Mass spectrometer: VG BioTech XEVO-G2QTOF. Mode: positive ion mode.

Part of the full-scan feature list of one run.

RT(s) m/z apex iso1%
492 158.958 2.9e2 -
492 147.931 1.8e2 -
492 436.259 1.7e2 -
492 269.203 1.5e2 -
493 90.502 2.6e2 -
493 325.240 2.3e2 -
493 251.202 1.9e2 -
493 186.957 1.8e2 -
493 190.959 1.6e2 -
493 113.015 1.6e2 -
494 435.260 2.3e2 -
494 491.222 1.7e2 -
494 169.976 1.7e2 -
494 130.049 2.3e2 -
494 148.059 1.8e2 -
494 307.227 1.5e2 -
494 110.017 1.4e2 -
494 160.094 1.4e2 -
494 142.126 1.3e2 -
495 156.990 2.9e2 -
495 188.958 2.2e2 -
495 158.116 1.5e2 -
495 251.196 1.4e2 -
495 111.523 2.0e2 -
495 130.964 1.3e2 -
495 90.504 3.4e2 -
496 101.069 1.4e2 -
496 149.933 1.4e2 -
496 171.097 1.9e2 -
496 163.037 1.8e2 -
496 267.180 2.0e2 -
497 147.930 1.5e2 -
497 295.223 1.4e2 -
497 130.051 2.2e2 -
497 186.955 1.2e2 -
498 113.016 2.1e2 -
498 267.167 1.5e2 -
498 186.979 2.0e2 -
498 171.105 1.4e2 -
498 111.115 2.1e2 -
498 297.243 1.7e2 -
499 110.019 2.5e2 -
499 285.183 2.2e2 -
499 190.955 1.5e2 -
499 111.523 2.9e2 -
499 199.167 1.9e2 -
499 171.147 1.6e2 -
499 153.127 1.2e2 -
499 90.505 3.3e2 -
499 281.255 1.5e2 -
501 163.038 2.4e2 -
501 113.101 1.5e2 -
501 91.503 1.7e2 -
501 148.060 1.9e2 -
501 337.213 1.4e2 -
502 251.166 1.6e2 -
502 223.986 1.8e2 -
502 141.984 1.3e2 -
502 130.007 2.0e2 -
502 91.503 1.8e2 -
503 279.229 3.8e2 -
503 297.240 2.2e2 -
503 156.986 1.8e2 -
503 141.981 1.5e2 -
503 281.245 2.8e2 -
503 128.108 1.6e2 -
503 111.116 1.4e2 -
503 353.274 2.0e2 -
503 147.933 1.2e2 -
504 279.233 3.3e2 -
504 131.535 1.9e2 -
504 169.978 1.4e2 -
504 112.519 3.3e2 -
504 130.006 2.0e2 -
504 211.167 1.3e2 -
505 158.005 2.7e2 -
505 188.958 2.5e2 -
505 227.195 1.4e2 -
505 148.060 1.3e2 -
505 190.957 1.9e2 -
505 110.017 1.4e2 -
505 101.070 1.2e2 -
506 111.523 3.4e2 -
506 113.016 3.2e2 -
506 130.050 2.6e2 -
506 156.992 1.8e2 -
506 94.045 1.3e2 -
506 149.935 1.3e2 -
507 128.105 1.5e2 -
507 141.986 1.4e2 -
507 163.039 2.2e2 -
508 227.198 1.6e2 -
508 142.119 2.0e2 -
508 169.979 1.2e2 -
508 335.201 1.8e2 -
508 251.198 1.6e2 -
508 213.181 1.4e2 -
508 188.955 1.3e2 -
509 94.044 1.3e2 -
509 184.982 3.9e2 -
509 281.258 1.4e2 -
509 435.254 2.6e2 -
509 297.249 1.4e2 -
509 149.930 1.6e2 -
509 112.514 1.5e2 -
510 491.226 1.8e2 -
510 199.167 3.0e2 -
510 156.988 1.4e2 -
511 90.506 3.9e2 -
511 279.233 3.6e2 -
511 470.290 3.0e2 -
511 227.197 1.9e2 -
511 140.995 1.6e2 -
511 214.156 1.5e2 -
511 147.931 1.4e2 -
512 158.960 3.8e2 -
512 130.006 2.9e2 -
512 297.237 2.4e2 -
512 335.196 1.3e2 -
512 163.038 2.8e2 -
512 130.010 1.7e2 -
512 297.243 2.4e2 -
512 267.175 2.0e2 -
512 165.980 1.6e2 -
512 188.961 1.4e2 -
512 160.095 1.4e2 -
513 281.250 2.7e2 -
513 335.203 1.7e2 -
513 226.183 1.5e2 -
513 223.990 1.4e2 -
513 188.957 1.3e2 -
513 176.092 1.4e2 -
514 284.910 1.7e2 -
514 169.979 1.4e2 -
514 91.502 2.6e2 -
514 148.058 1.9e2 -
514 182.988 1.6e2 -
514 186.981 1.8e2 -
514 169.086 1.5e2 -
514 90.507 3.4e2 -
514 163.042 2.2e2 -
514 227.196 1.4e2 -
515 111.521 3.8e2 -
515 112.518 2.5e2 -
515 190.955 2.3e2 -
515 253.213 1.5e2 -
515 158.115 1.3e2 -
515 143.957 1.3e2 -
516 141.982 2.3e2 -
516 140.991 1.9e2 -
516 295.222 1.2e2 -
516 223.984 2.1e2 -
516 156.989 1.4e2 -
516 195.997 1.4e2 -
516 130.049 2.4e2 -
516 110.019 2.0e2 -
516 149.930 1.6e2 -
516 353.269 2.2e2 -
517 158.000 2.6e2 -
517 281.250 2.4e2 -
517 141.980 2.4e2 -
517 171.146 1.8e2 -
517 176.093 1.4e2 -
517 279.234 2.7e2 -
517 297.241 2.6e2 -
517 186.957 1.2e2 -
518 85.077 1.3e2 -
518 113.014 1.9e2 -
518 213.183 1.6e2 -
518 128.107 1.5e2 -
518 111.517 1.6e2 -
518 186.985 2.0e2 -
519 186.976 1.6e2 -
519 112.518 2.1e2 -
519 140.996 2.0e2 -
519 188.958 1.9e2 -
519 151.035 1.3e2 -
519 157.997 1.4e2 -
519 195.992 1.4e2 -
520 156.990 1.8e2 -
520 476.274 1.4e2 -
520 469.256 1.6e2 -
520 182.960 1.5e2 -
520 279.230 3.7e2 -
520 158.963 2.8e2 -
520 101.070 1.4e2 -
522 91.503 2.1e2 -
522 130.007 2.0e2 -
522 295.229 1.5e2 -
522 284.910 1.4e2 -
522 199.167 2.1e2 -
522 281.242 1.8e2 -
522 279.236 2.3e2 -
522 153.126 1.3e2 -
523 281.250 2.0e2 -
523 149.931 1.8e2 -
523 140.999 1.6e2 -
523 178.989 1.3e2 -
523 147.930 1.9e2 -
523 141.984 3.0e2 -
